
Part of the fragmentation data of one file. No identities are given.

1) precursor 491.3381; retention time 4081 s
ms2 = {491.3380: 100}
